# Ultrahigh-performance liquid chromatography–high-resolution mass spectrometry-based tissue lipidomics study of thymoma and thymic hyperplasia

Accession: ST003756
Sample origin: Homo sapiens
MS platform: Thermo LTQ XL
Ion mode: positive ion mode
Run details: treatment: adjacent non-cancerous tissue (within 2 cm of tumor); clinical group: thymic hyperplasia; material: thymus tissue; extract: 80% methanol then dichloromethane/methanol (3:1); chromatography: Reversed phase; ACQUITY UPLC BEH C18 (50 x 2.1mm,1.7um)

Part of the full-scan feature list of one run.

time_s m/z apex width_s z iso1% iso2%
991 218.196 3.7e4 11 - - -
991 901.825 3.6e4 14 - - -
991 916.796 2.0e4 13 1 56 -
991 872.569 1.8e4 8 3 136 -
991 914.790 1.7e4 12 1 66 -
991 872.522 1.7e4 6 - - -
991 873.610 1.3e4 7 - - -
991 873.574 1.1e4 6 3 119 -
991 957.866 1.1e4 4 - - -
991 198.077 4.7e4 10 - - -
991 199.952 3.4e4 6 - - -
991 224.700 2.8e4 11 - - -
991 873.902 2.3e4 7 - - -
991 799.799 1.8e4 18 - - -
991 929.824 1.6e4 15 - - -
991 872.491 1.4e4 4 2 112 -
991 224.950 1.4e4 12 - - -
991 853.716 1.4e4 8 - - -
992 872.724 1.0e5 9 1 70 21
992 898.741 7.3e4 8 1 70 28
992 872.694 6.7e4 8 1 62 20
992 872.832 6.3e4 6 1 67 41
992 898.713 4.3e4 6 1 55 28
992 872.651 3.0e4 10 1 52 -
992 899.849 2.8e4 7 1 47 -
992 899.858 2.0e4 13 1 65 -
992 894.811 1.7e4 15 1 52 -
992 929.838 1.7e4 8 - - -
992 898.658 1.7e4 10 - - -
992 873.038 1.7e4 5 - - -
992 384.324 1.5e4 8 - - -
992 873.651 1.3e4 8 - - -
992 384.372 1.3e4 29 - - -
992 940.807 1.3e4 12 - - -
992 1069.853 1.2e4 9 - - -
993 1136.905 3.4e4 8 1 71 34
993 872.603 2.1e4 10 3 107 -
993 429.503 1.8e4 11 - - -
993 1178.908 1.5e4 10 1 58 -
993 1154.910 1.5e4 15 - - -
993 384.365 1.5e4 29 - - -
993 1043.836 1.2e4 14 1 92 -
994 904.742 7.2e4 15 - - -
994 199.955 2.5e4 5 - - -
994 872.914 1.7e4 14 - - -
994 942.810 1.4e4 14 - - -
994 940.831 1.4e4 14 - - -
995 898.749 6.9e4 13 1 60 -
995 783.726 3.3e4 14 - - -
995 1128.891 1.9e4 7 1 82 -
995 426.321 1.2e4 11 - - -
995 167.013 1.2e4 50 - - -
995 1111.894 1.1e4 7 - - -
996 899.823 3.9e4 13 - - -
996 198.081 3.8e4 12 - - -
996 1197.921 2.1e4 7 - - -
996 872.651 2.0e4 6 - - -
997 872.702 2.7e4 6 - - -
997 976.833 1.4e4 13 1 95 -
997 1196.916 1.4e4 11 - - -
998 782.723 7.0e4 12 - - -
998 102.981 2.7e4 13 - - -
998 898.661 1.2e4 4 - - -
999 102.757 6.7e4 5 - - -
999 929.753 2.0e4 6 - - -
999 1172.916 1.5e4 5 1 60 -
1000 912.800 3.9e4 8 1 63 -
1000 915.817 1.9e4 14 - - -
1000 485.467 1.3e4 12 - - -
1000 1124.905 1.2e4 7 1 84 -
1000 225.149 1.1e4 18 - - -
1000 102.869 3.5e4 6 - - -
1000 945.728 1.4e4 11 1 71 -
1000 163.003 1.3e4 39 - - -
1000 978.850 1.2e4 8 1 82 -
1000 790.671 1.2e4 10 - - -
1000 436.341 1.2e4 11 - - -
1000 708.510 1.1e4 13 - - -
1000 813.682 1.1e4 13 - - -
1001 1106.895 2.4e4 5 1 43 40
1001 384.324 1.4e4 5 - - -
1001 930.758 1.1e4 9 - - -
1002 384.331 1.6e4 19 - - -
1003 878.812 2.3e4 5 - - -
1004 384.337 3.3e4 18 - - -
1004 827.710 1.7e4 14 - - -
1005 900.868 5.5e4 9 - - -
1005 849.804 3.6e4 11 - - -
1005 876.746 2.7e4 6 - - -
1005 875.908 2.1e4 11 - - -
1005 900.679 1.9e4 14 - - -
1006 198.082 6.2e4 6 - - -
1006 853.726 4.1e4 17 1 82 24
1006 875.003 2.6e4 10 - - -
1006 918.811 2.2e4 12 1 78 -
1006 1180.924 2.2e4 6 1 64 -
1006 875.062 2.0e4 7 2 72 -
1006 874.540 1.7e4 8 - - -
1006 875.092 1.5e4 6 - - -
1006 874.501 1.3e4 5 2 171 -
1006 1189.068 1.3e4 9 - - -
1006 212.196 1.2e4 11 - - -
1007 796.739 1.0e5 14 1 51 -
1007 218.700 5.6e4 11 - - -
1007 922.732 5.3e4 14 1 30 -
1007 199.954 3.9e4 10 - - -
1007 903.841 3.6e4 14 - - -
1007 225.203 3.5e4 11 - - -
1007 218.950 2.9e4 11 - - -
1007 874.585 2.8e4 7 3 145 -
1007 273.494 2.8e4 11 - - -
1007 869.702 2.7e4 18 - - -
1007 1138.920 1.9e4 8 1 92 -
1007 225.454 1.9e4 12 - - -
1007 843.686 1.6e4 12 - - -
1007 822.785 1.6e4 12 - - -
1007 218.825 1.5e4 9 - - -
1007 828.716 1.3e4 13 - - -
1007 1072.874 1.2e4 12 - - -
1007 221.916 1.2e4 9 - - -
1007 875.179 1.1e4 9 - - -
1007 857.769 1.1e4 5 - - -
1008 283.742 7.0e4 14 - - -
1008 199.957 4.4e4 4 - - -
1008 905.826 2.8e4 14 - - -
1008 875.640 2.6e4 4 - - -
1008 874.526 2.4e4 5 2 96 -
1008 901.874 2.3e4 9 - - -
1008 944.825 1.6e4 12 1 83 -
1008 618.512 1.6e4 4 - - -
1008 875.117 1.5e4 7 - - -
1008 601.484 1.5e4 20 - - -
1008 241.608 1.5e4 4 - - -
1008 874.491 1.5e4 5 2 170 -
1008 956.864 1.3e4 12 - - -
1008 163.115 1.2e4 44 - - -
1008 874.870 8.9e4 7 1 52 24
1008 874.707 8.4e4 7 1 59 -
1008 900.719 4.6e4 7 1 72 -
1008 900.897 4.1e4 9 1 55 38
1008 338.331 3.1e4 11 - - -
1008 848.845 2.1e4 7 - - -
1008 900.934 2.0e4 12 - - -
1008 799.804 2.0e4 11 - - -
1008 874.971 1.8e4 8 - - -
1008 839.740 1.7e4 6 - - -
1008 848.694 1.4e4 13 - - -
1008 917.811 1.3e4 12 - - -
1008 1071.869 1.1e4 12 - - -
1009 1156.924 1.8e4 4 1 98 -
1009 857.757 1.4e4 13 - - -
1009 798.746 1.4e4 17 - - -
1010 1045.853 1.9e4 17 - - -
1010 856.776 1.6e4 6 - - -
1010 339.333 1.2e4 14 - - -
1011 921.728 8.6e4 14 - - -
1011 198.080 4.3e4 4 - - -
1011 102.981 2.1e4 11 - - -
1012 848.735 2.7e4 6 - - -
1012 874.606 2.2e4 6 - - -
1012 429.532 1.9e4 4 - - -
1013 870.705 1.5e4 16 - - -
1013 978.848 1.5e4 10 1 62 -
1013 942.825 1.3e4 13 - - -
1013 199.960 1.3e4 5 - - -
1013 942.846 1.2e4 22 - - -
1014 914.815 5.8e4 10 1 67 30
1014 1046.856 1.5e4 10 - - -
1015 810.755 9.6e4 13 1 59 15
1015 874.647 1.4e4 8 - - -
1016 952.831 9.0e4 9 1 85 -
1016 865.808 1.2e4 6 - - -
1016 917.834 2.6e4 10 - - -
1016 1108.910 1.9e4 6 1 101 -
1016 1082.892 1.3e4 4 - - -
1017 443.421 1.4e4 6 - - -
1019 720.553 1.1e4 17 - - -
1021 876.593 1.2e4 11 - - -
1022 199.951 3.3e4 11 - - -
1022 877.723 2.6e4 9 - - -
1022 877.636 1.4e4 6 - - -
1022 877.685 1.3e4 4 - - -
1023 897.730 9.6e4 15 - - -
1023 877.836 9.2e4 9 1 34 -
1023 384.335 3.3e4 8 1 30 -
1023 219.204 3.2e4 11 2 22 -
1023 103.205 2.9e4 6 - - -
1023 338.331 2.4e4 6 - - -
1023 225.707 2.2e4 10 - - -
1023 799.796 2.0e4 9 - - -
1023 219.454 2.0e4 9 - - -
1023 429.533 1.9e4 16 - - -
1023 903.733 1.8e4 9 - - -
1023 920.827 1.7e4 11 1 58 -
1023 859.771 1.2e4 13 - - -
1023 872.722 1.1e4 12 - - -
1023 225.958 1.1e4 10 - - -
1024 903.791 6.4e4 6 - - -
1024 855.742 3.8e4 13 1 54 -
1024 384.338 3.4e4 13 1 28 -
